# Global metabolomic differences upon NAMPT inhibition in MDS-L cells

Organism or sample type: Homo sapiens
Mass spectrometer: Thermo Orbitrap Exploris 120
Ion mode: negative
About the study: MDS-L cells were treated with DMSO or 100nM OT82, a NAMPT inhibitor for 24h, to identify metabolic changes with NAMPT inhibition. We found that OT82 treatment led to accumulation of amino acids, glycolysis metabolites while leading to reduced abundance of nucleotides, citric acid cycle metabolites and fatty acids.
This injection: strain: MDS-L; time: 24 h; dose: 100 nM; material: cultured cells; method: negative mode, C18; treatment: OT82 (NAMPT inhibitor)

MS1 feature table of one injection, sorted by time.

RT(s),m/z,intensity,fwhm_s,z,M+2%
2,94.030,3.2e4,2,-,-
2,121.030,1.0e5,2,-,-
3,87.009,8.2e4,2,-,-
3,85.004,8.6e4,3,-,-
5,121.030,1.0e5,1,-,-
5,126.905,8.7e4,21,-,-
6,120.032,1.0e5,5,-,-
6,116.972,8.6e4,2,-,-
7,121.030,1.1e5,3,-,-
7,124.040,8.3e4,5,1,-
7,99.020,5.7e4,3,-,-
8,162.893,9.1e4,20,-,-
8,109.041,5.9e4,2,-,-
9,121.030,1.1e5,3,-,-
9,120.032,9.7e4,2,-,-
9,124.040,7.9e4,2,-,-
9,87.009,8.8e4,9,-,-
9,113.024,6.7e4,3,-,-
9,99.020,5.9e4,5,-,-
9,96.960,1.2e5,8,-,-
10,116.973,9.5e4,5,-,-
10,120.032,1.1e5,4,-,-
10,124.040,7.3e4,2,1,-
11,115.051,1.3e5,1,-,-
11,113.024,7.0e4,4,-,-
11,124.040,8.3e4,8,-,-
11,84.991,8.2e4,29,-,-
11,115.040,8.2e4,8,-,-
12,109.041,6.1e4,4,-,-
13,143.035,2.9e4,4,-,-
13,99.020,5.7e4,2,-,-
13,116.972,8.6e4,4,-,-
13,115.051,1.3e5,2,-,-
14,89.024,1.1e5,2,-,-
14,121.030,1.0e5,5,-,-
14,120.032,9.7e4,1,-,-
15,115.051,1.3e5,2,-,-
15,109.041,7.1e4,3,-,-
15,115.040,7.9e4,1,-,-
16,172.994,7.7e4,19,-,-
16,113.024,7.3e4,5,-,-
16,109.041,5.9e4,1,-,-
16,162.056,3.5e4,8,-,-
17,87.009,8.5e4,13,-,-
17,99.020,6.7e4,10,-,-
17,114.934,8.2e4,18,-,-
18,94.030,3.2e4,5,-,-
18,93.021,1.0e5,18,-,-
18,143.035,3.1e4,6,-,-
19,109.041,5.7e4,3,-,-
19,115.051,1.5e5,6,-,-
19,121.030,9.8e4,1,-,-
20,124.040,9.0e4,5,1,-
20,94.981,1.2e5,6,-,-
20,89.024,1.2e5,16,-,-
20,116.973,1.0e5,7,-,-
20,118.016,2.9e4,6,-,-
20,96.960,1.1e5,2,-,-
21,109.041,6.2e4,2,-,-
21,143.035,2.9e4,5,-,-
21,121.030,1.1e5,5,-,-
22,97.041,7.7e4,2,-,-
22,147.959,1.4e5,6,-,-
23,94.030,2.9e4,5,-,-
23,96.960,1.2e5,4,-,-
23,109.041,5.4e4,2,-,-
24,94.981,1.0e5,2,-,-
24,115.051,1.3e5,6,-,-
24,113.024,7.1e4,6,-,-
25,155.002,1.1e5,6,-,-
26,120.032,1.1e5,5,-,-
26,124.040,7.5e4,4,-,-
26,94.981,1.1e5,3,-,-
26,68.014,1.6e5,21,-,-
27,121.030,1.1e5,4,-,-
27,116.973,1.0e5,8,-,-
27,103.004,9.3e4,21,-,-
27,87.009,7.8e4,2,-,-
27,113.024,6.7e4,4,-,-
27,174.955,2.9e4,13,-,-
27,103.004,9.1e4,1,-,-
28,109.041,6.7e4,4,-,-
29,155.002,1.1e5,8,-,-
29,114.934,7.5e4,6,-,-
29,218.006,6.2e4,31,-,-
29,143.035,2.8e4,4,-,-
29,121.030,1.1e5,1,-,-
30,94.981,1.1e5,2,-,-
30,121.030,1.0e5,1,-,-
30,87.009,8.1e4,3,-,-
31,78.959,5.2e4,1,-,-
31,162.893,7.0e4,7,-,-
32,115.051,1.4e5,7,-,-
32,124.040,8.7e4,6,-,-
32,94.981,1.1e5,3,-,-
32,360.971,1.9e5,2,-,-
32,325.065,7.3e4,2,-,-
32,342.044,5.5e4,3,-,-
32,316.890,3.2e4,2,-,-
32,527.971,3.0e4,2,-,-
33,99.020,6.5e4,9,-,-
33,436.957,3.8e4,3,-,-
33,316.060,3.7e4,2,-,-
33,196.023,3.6e4,1,-,-
33,426.022,3.3e5,6,1,-
33,86.025,1.3e5,15,-,-
33,633.127,1.1e5,2,1,-
33,97.041,9.6e4,12,-,-
33,115.040,9.1e4,20,-,-
33,113.024,8.4e4,5,-,-
33,165.019,7.2e4,3,-,-
33,134.047,4.4e4,6,-,-
33,628.056,3.6e4,1,-,-
33,94.030,3.5e4,5,-,-
33,667.064,3.4e4,2,-,-
33,217.854,2.9e4,2,-,-
33,273.966,4.4e5,1,-,-
33,232.939,2.6e5,1,-,-
33,403.008,1.5e5,1,-,-
33,216.854,9.4e4,2,-,-
33,72.009,8.0e4,15,-,-
33,287.982,6.4e4,1,-,-
33,99.009,5.3e4,26,-,-
33,274.966,4.8e4,1,-,-
33,118.016,3.4e4,7,-,-
33,270.932,1.9e5,1,-,-
33,358.948,1.3e5,1,-,-
33,419.988,8.5e4,1,-,-
33,333.029,8.2e4,3,-,-
33,473.081,5.1e4,1,-,-
33,269.916,4.6e4,1,-,-
33,275.088,3.0e4,2,-,-
34,164.957,2.4e5,1,-,-
34,306.067,1.6e5,4,-,-
34,240.943,1.1e5,1,-,-
34,517.964,8.9e4,1,-,-
34,213.908,6.6e4,1,-,-
34,282.953,6.2e4,2,-,-
34,303.035,4.0e4,2,-,-
34,125.024,3.1e4,1,-,-
34,98.974,3.0e5,1,-,-
34,178.973,2.8e5,2,-,-
34,194.901,2.6e5,2,-,-
34,418.030,2.1e5,3,-,-
34,266.958,2.0e5,3,-,-
34,401.051,1.9e5,2,-,-
34,254.959,1.9e5,2,-,-
34,194.928,1.7e5,1,-,-
34,121.030,1.3e5,6,-,-
34,458.948,1.0e5,3,-,-
34,180.900,9.7e4,1,-,-
34,210.028,8.6e4,4,-,-
34,212.910,7.7e4,1,-,-
34,178.960,5.5e4,2,-,-
34,387.001,5.1e4,1,-,-
34,728.795,4.5e4,1,-,-
34,147.019,4.5e4,6,-,-
34,222.933,4.4e4,1,-,-
34,199.001,3.6e4,2,-,-
34,548.806,3.5e4,1,-,-
34,261.073,3.5e4,2,-,-
34,198.893,1.5e5,3,-,-
34,330.879,9.0e4,2,-,-
34,280.949,8.8e4,4,-,-
34,336.887,7.5e4,2,-,-
34,476.958,7.4e4,1,-,-
34,422.087,5.5e4,3,-,-
34,709.122,2.5e5,4,-,-
34,304.061,1.1e5,1,-,-
34,630.818,9.4e4,3,-,-
34,216.919,8.0e4,1,-,-
34,230.530,4.0e4,3,-,-
34,170.046,3.0e4,2,-,-
35,393.010,5.9e4,1,-,-
35,414.887,4.4e4,1,-,-
35,512.823,2.8e5,2,-,-
35,230.991,2.7e5,4,-,-
35,178.884,2.0e5,4,-,-
35,308.978,1.9e5,3,-,-
35,268.974,1.4e5,2,-,-
35,103.004,1.4e5,7,-,-
35,286.076,1.4e5,2,-,-
35,368.999,4.0e5,4,-,-
35,98.956,3.4e5,4,-,-
35,804.790,2.0e5,2,-,-
35,632.919,1.2e5,1,-,-
35,183.996,1.0e5,4,-,-
35,240.051,9.8e4,2,-,-
35,267.971,9.0e4,2,-,-
36,481.977,3.1e5,3,-,-
36,135.895,3.0e5,2,-,-
36,436.966,2.7e5,4,-,-
36,402.011,2.4e5,5,-,-
36,418.039,1.7e5,3,-,-
36,166.975,1.5e5,2,-,-
36,534.943,1.4e5,4,-,-
36,132.900,1.3e5,2,-,-
36,340.993,1.3e5,4,-,-
36,137.892,1.2e5,2,-,-
36,403.998,1.0e5,3,-,-
36,289.068,9.7e4,2,-,-
36,261.026,8.2e4,2,-,-
36,203.056,5.8e4,2,-,-
36,364.945,3.6e5,4,-,-
36,388.944,2.9e5,3,-,-
36,545.795,1.3e5,2,-,-
36,252.893,1.1e5,2,-,-
36,385.818,9.7e4,3,-,-
36,339.992,3.3e5,5,-,-
36,302.533,2.3e5,6,-,-
36,197.022,2.0e5,3,-,-
36,556.925,7.5e4,4,-,-
36,260.026,3.5e5,5,-,-
36,782.808,2.4e5,2,-,-
36,280.450,2.0e5,3,-,-
36,120.032,1.9e5,8,-,-
36,98.967,1.3e5,3,-,-
36,306.071,1.2e5,4,-,-
36,579.954,1.1e5,2,-,-
36,87.009,9.5e4,6,-,-
37,128.035,3.8e5,4,-,-
37,642.774,1.3e5,4,-,-
37,196.054,1.1e5,2,-,-
37,254.913,2.6e5,3,-,-
37,417.020,2.6e5,3,-,-
37,142.975,2.5e5,3,-,-
37,282.963,1.4e5,3,-,-
37,72.993,1.2e5,4,-,-
37,88.988,3.3e5,4,-,-
37,433.943,2.4e5,3,-,-
37,88.040,1.6e5,4,-,-
37,880.785,1.6e5,2,-,-
37,196.933,1.4e5,4,-,-
37,163.025,1.4e5,2,-,-
37,280.949,1.2e5,2,-,-
37,769.920,3.4e5,2,-,-
37,510.847,3.1e5,3,-,-
37,156.030,2.9e5,3,-,-
37,288.778,2.5e5,4,-,-
37,102.056,2.1e5,3,-,-
37,727.874,1.9e5,1,-,-
37,335.966,1.6e5,2,-,-
37,229.012,1.5e5,2,-,-
37,175.025,1.3e5,4,-,-
38,425.080,2.9e5,2,-,-
38,722.778,2.9e5,1,-,-
38,334.880,2.5e5,2,-,-
38,111.009,2.4e5,2,-,-
38,93.021,2.3e5,2,-,-
38,629.896,2.2e5,3,-,-
38,201.071,1.9e5,2,-,-
38,80.963,1.7e5,4,-,-
38,333.059,4.3e5,3,-,-
38,447.818,4.0e5,3,-,-
38,71.014,3.4e5,1,-,-
38,147.959,3.0e5,3,-,-
38,287.841,3.0e5,2,-,-
38,312.860,2.2e5,1,-,-
38,145.014,2.1e5,2,-,-
38,130.051,4.3e5,3,-,-
38,296.895,3.8e5,2,-,-
38,82.972,2.4e5,5,-,-
38,129.019,1.4e5,4,-,-
38,146.867,3.2e5,1,-,-
38,144.870,3.2e5,1,-,-
38,167.835,2.7e5,1,-,-
38,252.857,2.2e5,2,-,-
39,674.551,3.7e5,1,-,-
39,816.451,3.6e5,1,-,-
39,555.638,3.6e5,1,-,-
39,346.775,2.5e5,1,-,-
39,640.579,3.4e5,1,-,-
39,776.461,3.4e5,1,-,-
39,671.555,3.0e5,1,-,-
39,404.734,3.0e5,1,-,-
39,484.668,2.7e5,1,-,-
40,522.633,3.8e5,1,-,-
40,379.742,3.7e5,1,-,-
40,456.654,3.5e5,1,-,-
40,414.736,3.0e5,1,-,-
40,238.863,3.8e5,2,-,-
40,566.627,3.8e5,1,-,-
40,608.597,3.3e5,1,-,-
40,662.803,4.2e5,2,-,-
40,400.852,4.0e5,1,-,-
40,400.872,3.9e5,4,-,-
40,736.775,3.4e5,2,-,-
40,222.916,2.9e5,3,-,-
40,182.075,2.6e5,3,-,-
41,452.865,4.2e5,2,-,-
41,296.890,4.2e5,1,-,-
41,710.892,4.0e5,3,-,-
41,532.871,3.9e5,2,-,-
41,686.848,3.7e5,1,-,-
41,170.944,3.6e5,3,-,-
41,480.879,3.4e5,2,-,-
41,604.845,3.3e5,3,-,-
41,246.913,3.1e5,2,-,-
41,564.896,2.8e5,2,-,-
41,238.932,2.4e5,2,-,-
41,145.062,2.3e5,2,-,-
41,380.890,1.9e5,2,-,-
41,354.911,4.4e5,3,-,-
41,558.912,4.0e5,3,-,-
41,466.863,3.7e5,2,-,-
41,236.931,3.5e5,4,-,-
41,562.881,3.2e5,3,-,-
41,760.820,2.8e5,2,-,-
41,296.953,2.7e5,6,-,-
41,784.864,2.4e5,3,-,-
41,640.915,2.4e5,2,-,-
41,364.986,1.6e5,6,-,-
41,590.989,3.7e5,3,-,-
41,614.874,3.0e5,2,-,-
41,758.825,2.4e5,1,-,-
41,770.847,2.3e5,4,-,-
41,476.891,2.3e5,5,-,-
41,432.927,2.2e5,3,-,-
41,658.879,1.7e5,2,-,-
41,726.905,3.9e5,4,-,-
41,500.953,3.8e5,5,-,-
41,548.866,3.3e5,2,-,-
41,492.904,3.1e5,1,-,-
41,588.903,3.0e5,5,-,-
41,482.875,2.6e5,2,-,-
41,284.916,2.5e5,6,-,-
41,558.894,2.4e5,2,-,-
41,506.937,2.4e5,4,-,-
41,582.956,2.1e5,6,-,-
41,328.880,2.0e5,4,-,-
41,550.862,2.0e5,2,-,-
42,734.937,4.0e5,5,-,-
42,418.933,4.0e5,4,-,-
42,652.851,3.5e5,4,-,-
42,748.870,3.3e5,6,-,-
42,130.944,3.3e5,2,-,-
42,275.054,3.3e5,1,-,-
42,500.936,3.2e5,5,-,-
42,782.867,3.1e5,4,-,-
42,424.897,3.1e5,6,-,-
42,678.974,2.9e5,8,-,-
42,277.995,2.9e5,2,-,-
42,424.916,2.8e5,5,-,-
42,380.953,2.6e5,7,-,-
42,808.908,2.6e5,5,-,-
42,698.873,2.1e5,2,-,-
42,564.859,2.0e5,4,-,-
42,816.940,2.0e5,3,-,-
42,514.931,1.6e5,2,-,-
42,748.952,4.2e5,6,-,-
42,596.955,4.0e5,6,-,-
42,638.918,3.7e5,3,-,-
42,506.900,3.5e5,3,-,-
42,600.921,3.1e5,5,-,-
42,712.889,3.1e5,4,-,-
42,186.939,3.0e5,5,-,-
42,506.919,2.7e5,5,-,-
42,520.915,2.5e5,6,-,-
42,566.944,2.5e5,2,-,-
42,724.827,2.3e5,4,-,-
42,646.862,2.2e5,4,-,-
42,628.806,1.7e5,2,-,-
42,744.881,1.6e5,5,-,-
42,720.922,1.4e5,2,-,-
42,624.965,3.9e5,6,-,-
42,518.917,3.9e5,5,-,-
42,442.001,3.8e5,4,-,-
42,375.015,3.8e5,3,-,-
42,758.981,3.5e5,6,-,-
42,734.853,3.3e5,5,-,-
42,654.848,3.1e5,5,-,-
42,736.934,2.9e5,4,-,-
42,668.928,2.8e5,4,-,-
42,404.935,2.4e5,3,-,-
42,283.979,2.3e5,5,-,-
42,572.844,2.3e5,4,-,-
42,530.944,2.1e5,1,-,-
42,578.873,2.0e5,2,-,-
42,898.860,1.7e5,3,-,-
42,580.876,1.7e5,3,-,-
43,527.991,4.2e5,6,-,-
43,364.940,4.0e5,6,-,-
43,594.892,3.9e5,5,-,-
43,610.949,3.5e5,3,-,-
43,457.018,3.4e5,4,-,-
43,366.919,2.3e5,5,-,-
43,692.952,2.1e5,2,-,-
43,462.938,2.0e5,6,-,-
43,576.876,1.9e5,2,-,-
43,750.867,1.9e5,4,-,-
43,298.932,3.8e5,5,-,-
43,422.899,3.0e5,5,-,-
43,365.982,3.0e5,6,-,-
43,692.973,2.7e5,6,-,-
43,586.905,2.6e5,5,-,-
43,662.878,2.4e5,4,-,-
43,283.961,2.3e5,5,-,-
43,792.895,2.2e5,4,-,-
43,818.855,2.1e5,4,-,-
43,433.970,1.8e5,6,-,-
